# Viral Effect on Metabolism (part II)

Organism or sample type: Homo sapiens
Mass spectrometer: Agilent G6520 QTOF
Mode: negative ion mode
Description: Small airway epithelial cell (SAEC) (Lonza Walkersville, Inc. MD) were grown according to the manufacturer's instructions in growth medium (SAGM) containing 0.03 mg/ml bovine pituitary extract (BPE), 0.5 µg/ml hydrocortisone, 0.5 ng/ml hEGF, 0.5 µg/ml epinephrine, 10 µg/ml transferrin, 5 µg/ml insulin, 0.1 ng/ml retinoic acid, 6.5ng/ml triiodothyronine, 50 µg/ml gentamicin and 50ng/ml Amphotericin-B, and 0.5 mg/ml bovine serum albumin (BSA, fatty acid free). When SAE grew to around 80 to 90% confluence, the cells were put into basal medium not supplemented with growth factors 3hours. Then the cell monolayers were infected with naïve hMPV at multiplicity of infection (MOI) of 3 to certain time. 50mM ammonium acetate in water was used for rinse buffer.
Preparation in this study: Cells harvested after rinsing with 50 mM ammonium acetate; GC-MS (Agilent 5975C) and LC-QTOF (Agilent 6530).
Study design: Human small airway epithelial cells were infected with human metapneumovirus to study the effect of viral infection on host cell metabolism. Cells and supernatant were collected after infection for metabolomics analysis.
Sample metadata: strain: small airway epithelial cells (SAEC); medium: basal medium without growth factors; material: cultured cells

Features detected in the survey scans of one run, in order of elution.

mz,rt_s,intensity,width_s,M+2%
662.161,612,1.3e3,5,-
1183.245,612,1.2e3,34,-
799.227,612,1.0e3,31,-
448.049,612,1.0e3,10,-
565.102,613,2.0e3,15,-
129.089,613,1.2e3,68,-
663.167,613,1.0e3,9,-
839.232,614,2.3e3,9,-
909.174,614,1.1e3,16,-
562.255,614,1.0e3,12,-
403.095,615,2.2e3,38,-
456.195,615,1.6e3,32,-
281.096,615,1.4e3,14,-
146.047,615,1.4e3,15,-
463.066,615,1.0e3,16,-
436.126,615,1.0e3,42,-
236.077,616,1.5e3,39,-
145.062,616,1.4e3,36,-
663.373,616,1.3e3,11,-
1168.299,616,1.0e3,12,-
760.252,617,3.1e3,102,-
839.245,617,2.4e3,19,-
417.069,617,1.5e3,45,-
943.156,617,1.2e3,26,-
611.043,617,1.0e3,14,-
597.137,617,1.0e3,19,-
789.105,617,1.0e3,9,-
693.265,618,2.4e3,36,-
602.158,618,2.3e3,34,-
529.043,618,2.3e3,18,-
201.029,618,1.8e3,38,-
301.065,618,1.6e3,15,-
1189.243,618,1.5e3,30,-
930.254,618,1.3e3,20,-
365.264,618,1.2e3,114,-
715.245,619,1.5e3,33,-
143.021,619,1.1e3,51,-
580.175,620,3.3e3,30,-
515.148,620,1.6e3,20,-
262.074,620,1.4e3,44,-
649.190,620,1.1e3,24,-
1040.317,621,3.3e3,32,-
1124.300,621,2.5e3,31,30
581.167,621,2.1e3,28,-
514.147,621,1.8e3,28,-
967.187,621,1.5e3,20,-
382.071,621,1.4e3,33,-
953.345,621,1.2e3,33,-
1169.265,621,1.0e3,26,-
707.115,622,2.7e3,32,-
479.185,622,1.3e3,17,-
172.005,622,1.3e3,28,-
921.197,622,1.2e3,8,-
761.245,622,1.2e3,33,-
702.377,622,1.2e3,24,-
718.392,622,1.0e3,24,-
337.055,623,3.3e3,8,-
589.064,623,2.3e3,42,-
861.235,623,2.2e3,32,-
795.205,623,1.8e3,35,-
281.098,623,1.5e3,13,-
253.076,623,1.3e3,6,-
619.113,623,1.3e3,32,-
684.158,623,1.2e3,32,-
517.127,623,1.1e3,7,-
305.073,624,1.9e3,33,-
801.218,624,1.7e3,35,-
743.175,624,1.4e3,33,-
439.052,624,1.2e3,14,-
909.275,624,1.0e3,19,-
535.127,625,2.9e3,39,-
389.118,625,2.8e3,42,-
1041.314,625,2.5e3,32,-
767.143,625,2.0e3,35,-
289.074,625,1.9e3,8,-
565.108,625,1.8e3,18,-
605.132,625,1.7e3,33,-
901.170,625,1.6e3,27,-
649.105,625,1.5e3,10,-
909.181,625,1.4e3,28,-
225.080,625,1.3e3,65,-
219.082,625,1.3e3,27,-
1055.285,625,1.0e3,32,-
865.214,626,3.0e3,33,-
435.123,626,2.4e3,44,-
501.170,626,1.9e3,46,-
729.103,626,1.7e3,38,-
508.062,626,1.3e3,46,-
211.064,626,1.3e3,38,-
775.227,626,1.1e3,22,-
765.159,626,1.1e3,26,-
761.253,626,1.1e3,14,-
921.171,626,1.0e3,16,-
205.061,626,1.0e3,19,-
683.152,627,3.4e3,35,-
1167.260,627,2.5e3,32,-
241.091,627,2.1e3,47,-
945.209,627,1.7e3,25,-
782.233,627,1.4e3,32,-
619.108,627,1.3e3,19,-
241.217,628,1.8e3,96,-
322.081,628,1.4e3,22,-
337.234,628,1.4e3,69,-
1021.331,628,1.4e3,51,-
930.242,628,1.2e3,27,-
174.104,628,1.1e3,27,-
523.033,628,1.1e3,11,-
648.193,629,3.5e3,39,-
300.068,629,2.8e3,45,-
604.138,629,2.8e3,39,-
543.135,629,2.3e3,39,-
565.102,629,1.8e3,14,-
879.189,629,1.6e3,33,-
587.085,629,1.4e3,36,-
531.215,629,1.1e3,40,-
671.174,629,1.1e3,24,-
343.074,630,2.8e3,41,-
780.029,630,1.2e3,100,-
648.102,631,2.2e3,35,-
569.034,631,1.3e3,22,-
219.086,631,1.2e3,20,-
1168.267,631,1.1e3,11,-
1041.042,631,1.0e3,84,-
411.056,632,3.3e3,44,-
247.045,632,1.9e3,5,-
522.155,632,1.6e3,33,-
479.178,632,1.5e3,19,-
702.373,632,1.1e3,15,-
611.047,632,1.1e3,27,-
470.119,632,1.1e3,18,-
335.067,633,3.0e3,46,-
357.040,633,2.6e3,22,-
641.090,633,2.2e3,38,-
929.162,633,1.9e3,33,-
661.092,633,1.7e3,8,-
649.096,633,1.4e3,40,-
390.116,633,1.3e3,42,-
463.003,633,1.2e3,6,-
562.254,633,1.0e3,12,-
813.083,633,1.0e3,34,-
991.164,634,2.1e3,33,-
865.467,634,2.0e3,41,-
663.078,634,1.9e3,18,-
1035.123,634,1.4e3,34,-
715.409,634,1.4e3,44,-
660.954,634,1.3e3,6,-
798.127,634,1.1e3,10,-
708.127,634,1.1e3,37,-
432.079,635,3.6e3,28,-
626.120,635,3.3e3,37,-
1013.145,635,2.3e3,33,-
670.177,635,2.2e3,39,-
627.115,635,2.1e3,39,-
719.398,635,2.0e3,32,-
687.107,635,2.0e3,30,-
315.042,635,1.6e3,44,-
745.418,635,1.4e3,38,-
670.359,635,1.1e3,44,-
692.158,635,1.1e3,29,-
863.491,636,2.9e3,41,-
529.041,636,2.8e3,42,-
451.160,636,2.7e3,46,-
688.372,636,2.2e3,37,-
313.080,636,2.0e3,42,-
705.387,636,1.8e3,42,-
527.155,636,1.7e3,28,-
441.034,636,1.1e3,17,-
731.408,637,2.4e3,33,-
837.476,637,2.1e3,43,-
717.398,637,2.1e3,39,-
301.061,637,1.8e3,16,-
663.380,637,1.7e3,30,-
676.355,637,1.6e3,40,-
691.384,637,1.6e3,36,-
866.458,637,1.3e3,35,-
689.399,638,3.6e3,36,-
793.057,638,2.7e3,19,23
518.185,638,2.4e3,47,-
859.028,638,1.7e3,14,-
493.123,638,1.5e3,31,-
729.401,638,1.1e3,26,-
964.996,638,1.1e3,17,-
419.051,639,2.6e3,37,-
690.390,639,2.0e3,41,-
258.057,639,1.6e3,44,-
674.359,639,1.6e3,40,-
472.001,639,1.6e3,21,-
703.380,639,1.4e3,50,-
732.086,639,1.2e3,25,-
730.391,639,1.0e3,38,-
547.210,640,3.4e3,39,-
487.028,640,2.7e3,36,-
704.371,640,2.5e3,42,-
864.492,640,1.9e3,38,-
553.004,640,1.8e3,25,-
516.062,640,1.7e3,27,-
672.373,640,1.5e3,36,-
718.394,640,1.4e3,26,-
647.342,640,1.3e3,48,-
769.046,640,1.2e3,10,-
